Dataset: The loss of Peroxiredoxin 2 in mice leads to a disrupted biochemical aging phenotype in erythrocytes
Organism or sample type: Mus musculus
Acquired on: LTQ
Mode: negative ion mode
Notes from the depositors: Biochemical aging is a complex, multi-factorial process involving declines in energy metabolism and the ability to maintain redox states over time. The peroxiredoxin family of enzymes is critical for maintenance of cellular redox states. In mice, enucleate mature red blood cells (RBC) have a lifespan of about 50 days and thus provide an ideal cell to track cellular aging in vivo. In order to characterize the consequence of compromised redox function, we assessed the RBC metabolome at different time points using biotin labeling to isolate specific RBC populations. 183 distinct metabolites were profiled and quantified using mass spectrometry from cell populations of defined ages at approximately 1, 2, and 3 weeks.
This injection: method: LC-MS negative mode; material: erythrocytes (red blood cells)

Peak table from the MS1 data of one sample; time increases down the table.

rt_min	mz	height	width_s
5.23	650.5	5.9e3	2
5.23	644.2	4.7e3	2
5.23	428.2	4.5e3	4
5.23	511.3	3.8e3	6
5.23	408.2	3.3e3	4
5.23	513.6	3.1e3	3
5.23	904.0	2.5e3	4
5.23	723.9	2.1e3	2
5.23	835.6	2.0e3	2
5.23	638.7	1.5e4	2
5.23	597.4	1.4e4	7
5.23	790.8	7.1e3	4
5.23	510.3	6.0e3	4
5.23	516.1	4.8e3	4
5.23	811.6	3.0e3	2
5.23	652.7	3.0e3	3
5.23	532.4	2.4e3	3
5.23	677.1	2.1e3	2
5.23	794.2	1.9e3	5
5.23	540.8	1.7e3	5
5.24	142.2	4.5e3	6
5.24	218.2	4.1e3	4
5.24	842.1	2.1e3	2
5.24	507.5	2.0e3	3
5.25	262.0	1.5e4	2
5.25	474.9	1.4e4	3
5.25	387.1	1.3e4	2
5.25	586.2	1.2e4	2
5.25	268.4	1.1e4	3
5.25	442.6	7.9e3	3
5.25	461.3	7.7e3	3
5.25	914.6	7.6e3	3
5.25	428.6	6.8e3	2
5.25	369.3	6.2e3	4
5.25	449.1	5.5e3	2
5.25	484.1	4.7e3	2
5.25	156.2	4.1e3	10
5.25	502.0	3.7e3	2
5.25	466.6	2.9e3	5
5.25	454.3	1.6e4	2
5.25	444.5	1.3e4	2
5.25	289.2	1.1e4	4
5.25	407.3	8.6e3	4
5.25	440.4	7.6e3	10
5.25	471.7	5.0e3	5
5.25	351.3	4.5e3	8
5.25	240.2	3.3e3	14
5.25	596.2	2.7e3	3
5.25	742.4	2.6e3	7
5.25	528.4	1.9e3	4
5.25	624.6	1.7e3	6
5.26	443.6	1.5e4	2
5.26	488.4	1.4e4	2
5.26	371.2	1.1e4	4
5.26	486.4	1.1e4	3
5.26	487.4	1.1e4	2
5.26	424.8	6.6e3	2
5.26	434.2	5.5e3	4
5.26	494.1	4.2e3	4
5.26	573.4	3.8e3	2
5.26	520.4	3.6e3	3
5.26	771.0	3.5e3	2
5.26	534.4	2.2e3	4
5.27	432.5	9.6e3	3
5.27	356.3	9.1e3	7
5.27	588.2	8.1e3	3
5.27	376.1	4.2e3	9
5.27	518.1	3.9e3	5
5.27	553.5	3.4e3	4
5.27	516.9	1.9e3	4
5.28	358.3	1.5e4	3
5.28	251.5	1.3e4	3
5.28	567.4	1.1e4	2
5.28	391.2	6.2e3	7
5.28	304.4	4.9e3	2
5.28	651.8	4.1e3	5
5.28	286.2	3.9e3	3
5.28	761.6	3.7e3	4
5.28	526.3	3.3e3	4
5.28	238.4	1.4e4	2
5.28	237.3	1.1e4	2
5.28	118.2	9.7e3	2
5.28	492.8	8.0e3	4
5.28	340.5	7.7e3	3
5.28	463.3	7.0e3	7
5.28	491.9	6.9e3	3
5.28	498.3	6.7e3	3
5.28	543.3	6.4e3	2
5.28	477.3	6.3e3	2
5.28	846.4	5.9e3	7
5.28	859.1	5.2e3	3
5.28	435.3	4.4e3	4
5.28	645.0	3.8e3	4
5.28	618.1	3.8e3	4
5.28	902.5	3.3e3	4
5.29	125.2	1.5e4	3
5.29	501.3	1.4e4	3
5.29	130.2	1.2e4	8
5.29	335.3	1.2e4	7
5.29	871.5	1.1e4	3
5.29	482.4	1.0e4	2
5.29	449.5	8.3e3	5
5.29	821.4	8.0e3	2
5.29	885.3	7.5e3	2
5.29	308.2	7.0e3	4
5.29	288.4	6.5e3	5
5.29	860.2	6.4e3	2
5.29	493.4	6.3e3	2
5.29	196.2	6.0e3	4
5.29	160.2	5.8e3	9
5.29	464.2	5.5e3	6
5.29	622.5	5.4e3	2
5.29	556.5	5.2e3	4
5.29	545.1	3.8e3	4
5.29	844.4	2.4e3	5
5.30	360.9	1.4e4	2
5.30	532.3	1.4e4	2
5.30	372.2	1.3e4	3
5.30	337.3	1.1e4	3
5.30	531.3	1.1e4	2
5.30	765.5	9.4e3	2
5.30	720.4	9.3e3	1
5.30	535.2	9.1e3	1
5.30	454.7	8.9e3	2
5.30	578.8	8.7e3	2
5.30	389.2	8.4e3	4
5.30	737.4	7.9e3	3
5.30	369.1	6.9e3	2
5.30	611.3	6.4e3	3
5.30	523.7	4.4e3	2
5.30	660.7	3.2e3	3
5.30	589.3	3.0e3	4
5.30	341.3	1.2e4	3
5.30	471.2	1.1e4	3
5.30	833.8	8.5e3	3
5.30	809.2	6.5e3	4
5.30	605.7	5.5e3	2
5.30	539.5	5.2e3	3
5.30	496.4	4.9e3	3
5.30	234.2	4.2e3	10
5.30	571.4	3.8e3	6
5.31	398.3	1.5e4	2
5.31	581.4	1.2e4	2
5.31	377.2	7.7e3	6
5.31	485.0	7.6e3	5
5.31	607.7	4.1e3	4
5.31	431.4	9.2e3	1
5.31	504.2	7.3e3	2
5.31	499.4	6.0e3	4
5.31	791.6	5.9e3	4
5.31	542.3	5.9e3	3
5.31	834.4	5.2e3	3
5.31	874.7	4.0e3	3
5.31	110.2	3.6e3	3
5.31	676.5	3.3e3	4
5.31	670.5	2.8e3	3
5.32	309.2	1.4e4	3
5.32	233.2	1.1e4	4
5.32	389.9	6.6e3	3
5.32	450.5	2.3e3	3
5.32	587.3	1.7e3	3
5.33	475.4	1.5e4	2
5.33	388.4	1.4e4	3
5.33	489.2	1.3e4	2
5.33	371.4	1.1e4	4
5.33	625.4	3.7e3	10
5.33	593.6	3.6e3	2
5.33	528.2	3.6e3	3
5.33	513.0	1.4e4	5
5.33	472.3	6.6e3	7
5.33	647.5	6.3e3	3
5.33	883.7	6.0e3	2
5.33	541.4	3.7e3	1
5.33	659.1	3.7e3	6
5.34	344.2	1.4e4	2
5.34	494.5	1.2e4	2
5.34	479.7	9.8e3	3
5.34	534.7	9.8e3	4
5.34	537.0	9.0e3	2
5.34	128.3	8.0e3	3
5.34	884.3	7.9e3	4
5.34	266.3	7.8e3	2
5.34	469.3	7.7e3	5
5.34	530.2	7.7e3	5
5.34	650.4	7.4e3	3
5.34	821.2	6.8e3	2
5.34	828.1	5.6e3	2
5.34	615.3	5.1e3	2
5.34	350.4	4.9e3	3
5.34	770.7	4.9e3	5
5.34	623.9	2.6e3	6
5.35	470.3	1.6e4	2
5.35	466.4	1.4e4	2
5.35	314.2	1.3e4	2
5.35	240.3	1.3e4	3
5.35	550.8	1.1e4	2
5.35	847.5	1.1e4	2
5.35	361.4	1.1e4	2
5.35	132.2	9.9e3	11
5.35	336.3	8.7e3	3
5.35	610.0	8.7e3	2
5.35	436.3	8.1e3	9
5.35	622.9	8.0e3	3
5.35	555.2	7.8e3	3
5.35	595.3	7.2e3	3
5.35	451.4	7.1e3	3
5.35	389.4	7.0e3	2
5.35	476.8	6.5e3	3
5.35	664.0	5.6e3	2
5.35	666.2	4.6e3	3
5.35	868.2	2.9e3	2
5.35	140.2	2.8e3	13
5.35	481.3	1.4e4	3
5.35	516.4	1.2e4	4
5.35	503.1	1.1e4	3
5.35	178.2	1.1e4	4
5.35	286.5	1.0e4	3
5.35	356.9	8.6e3	2
5.35	231.2	8.2e3	7
5.35	834.7	7.7e3	3
5.35	684.3	7.2e3	2
5.35	556.1	7.1e3	2
5.35	202.3	6.4e3	2
5.35	424.3	6.1e3	5
5.35	570.8	6.1e3	1
5.35	220.3	6.1e3	3
5.35	246.2	5.5e3	4
5.35	502.3	4.9e3	8
5.35	574.9	4.7e3	2
5.35	533.0	4.4e3	2
5.35	896.5	3.7e3	2
5.36	219.3	1.3e4	4
5.36	572.6	6.9e3	2
5.36	736.5	6.7e3	2
5.36	537.5	5.6e3	7
5.36	204.2	5.5e3	3
5.36	262.2	5.2e3	3
5.36	578.4	4.5e3	3
5.36	643.6	4.1e3	4
5.36	688.6	3.7e3	3
5.36	680.6	2.5e3	3
5.37	375.1	1.3e4	7
5.37	455.4	1.3e4	3
5.37	653.4	1.2e4	2
5.37	217.2	1.1e4	3
5.37	583.2	9.7e3	3
5.37	504.6	9.6e3	7
5.37	456.3	8.0e3	3
5.37	478.3	7.3e3	4
5.37	368.6	6.8e3	4
5.37	675.7	5.2e3	3
5.37	558.8	4.5e3	4
5.37	437.4	1.3e4	6
5.37	265.3	1.1e4	2
5.37	427.3	6.9e3	3
5.37	468.7	6.6e3	2
5.37	218.2	5.1e3	14
5.38	323.4	1.3e4	4
5.38	384.4	7.4e3	4
5.38	622.2	4.7e3	3
5.38	565.5	4.2e3	4
5.38	391.3	1.4e4	8
5.38	413.2	9.9e3	3
5.38	656.2	8.4e3	1
5.38	462.6	7.5e3	6
5.38	538.4	4.5e3	3
5.38	732.6	4.4e3	3
5.38	258.2	3.5e3	3
5.39	870.1	7.7e3	4
5.39	453.4	7.3e3	4
5.39	204.4	6.5e3	5
5.39	566.4	5.9e3	3
5.39	792.5	4.7e3	6
5.39	846.5	4.4e3	3
5.40	460.5	1.0e4	2
5.40	419.8	7.9e3	5
5.40	529.4	7.2e3	5
5.40	487.3	7.1e3	6
5.40	310.4	6.8e3	5
5.40	860.4	6.3e3	7
5.40	527.4	6.2e3	3
5.40	539.1	5.2e3	4
5.40	674.4	4.4e3	3
5.40	575.7	3.4e3	6
5.40	619.6	1.4e4	6
5.40	389.1	1.2e4	5
5.40	392.5	1.1e4	12
5.40	309.3	1.0e4	7
5.40	411.2	1.0e4	2
5.40	433.3	9.5e3	2
5.40	857.9	8.7e3	2
5.40	435.4	7.0e3	8
5.40	260.1	6.7e3	3
5.40	549.5	6.6e3	7
5.40	230.5	6.6e3	6
5.40	690.3	6.4e3	4
5.40	531.7	6.2e3	1
5.40	622.7	6.1e3	3
5.40	884.1	5.9e3	4
5.40	670.4	5.5e3	3
5.40	553.5	5.1e3	9
5.40	589.2	4.6e3	3
5.41	654.4	1.4e4	2
5.41	495.3	1.2e4	3
5.41	451.2	1.1e4	3
5.41	820.2	1.1e4	4
5.41	637.8	8.9e3	7
5.41	407.9	5.5e3	4
5.41	193.2	5.5e3	8
5.41	464.5	5.3e3	6
5.41	540.8	4.9e3	3
5.41	866.1	3.5e3	3
5.42	601.1	1.4e4	2
5.42	636.7	1.3e4	3
5.42	407.2	1.1e4	10
5.42	602.3	1.0e4	3
5.42	294.3	8.3e3	6
5.42	416.3	7.9e3	6
5.42	237.2	7.1e3	4
5.42	661.8	6.6e3	3
5.42	683.0	6.2e3	3
5.42	666.8	5.0e3	3
5.42	361.8	4.9e3	2
5.42	674.7	4.3e3	2
5.42	596.3	4.3e3	3
5.42	498.4	3.8e3	3
5.42	635.8	1.3e4	3
5.42	411.6	1.2e4	3
5.42	448.4	1.2e4	3
5.42	858.5	1.1e4	6
5.42	773.5	1.1e4	4
5.42	521.3	1.0e4	4
5.42	492.8	8.9e3	2
5.42	500.5	8.5e3	5
5.42	308.4	8.1e3	3
5.42	342.4	7.9e3	3
5.42	466.4	7.7e3	3
5.42	557.5	6.2e3	6
5.42	108.1	6.1e3	9
5.42	514.3	6.0e3	3
5.42	235.2	5.8e3	3
5.42	526.9	5.7e3	7
5.42	736.5	5.1e3	3
5.42	533.7	4.1e3	4
5.42	738.5	4.1e3	3
5.42	688.0	3.7e3	4
5.43	431.5	1.3e4	6
5.43	719.7	1.2e4	3
5.43	581.9	1.2e4	1
5.43	456.8	1.2e4	4
5.43	555.7	1.1e4	1
5.43	392.1	9.9e3	3
5.43	432.4	8.3e3	3
5.43	642.6	7.8e3	1
5.43	679.0	7.4e3	1
5.43	452.4	7.2e3	6
5.43	450.4	6.4e3	4
5.43	543.6	5.9e3	1
5.43	515.3	5.4e3	5
5.43	830.3	5.1e3	3
5.43	672.0	4.7e3	6
5.43	336.6	4.7e3	3
5.43	581.4	3.8e3	5
5.43	615.3	3.8e3	5
5.43	393.2	1.4e4	6
5.43	348.4	1.4e4	3
5.43	458.1	9.5e3	4
5.43	554.5	9.0e3	6
5.43	664.6	7.0e3	5
5.43	224.3	5.0e3	1
5.43	603.2	3.7e3	2
5.43	684.2	3.3e3	3
5.43	551.3	2.6e3	3
5.44	362.4	1.5e4	2
5.44	455.9	1.3e4	3
5.44	155.2	1.2e4	13
5.44	363.4	1.2e4	2
5.44	414.8	8.8e3	3
5.44	638.4	8.6e3	3
5.44	226.2	8.5e3	4
5.44	358.2	8.0e3	3
5.44	775.4	7.9e3	2
5.44	566.7	5.6e3	2
5.44	641.6	5.3e3	4
5.44	451.5	5.3e3	2
5.44	620.6	4.6e3	6
5.44	662.7	4.5e3	5
5.44	885.8	3.0e3	3
5.45	570.2	1.4e4	4
5.45	337.3	1.4e4	3
5.45	718.6	1.4e4	4
5.45	859.5	7.8e3	2
5.45	377.3	7.6e3	7
5.45	434.3	6.8e3	4
5.45	593.4	5.6e3	3
5.45	548.4	4.4e3	3
5.45	536.2	3.9e3	2
5.45	576.5	3.1e3	3
5.45	571.4	1.2e4	2
5.45	376.4	1.2e4	2
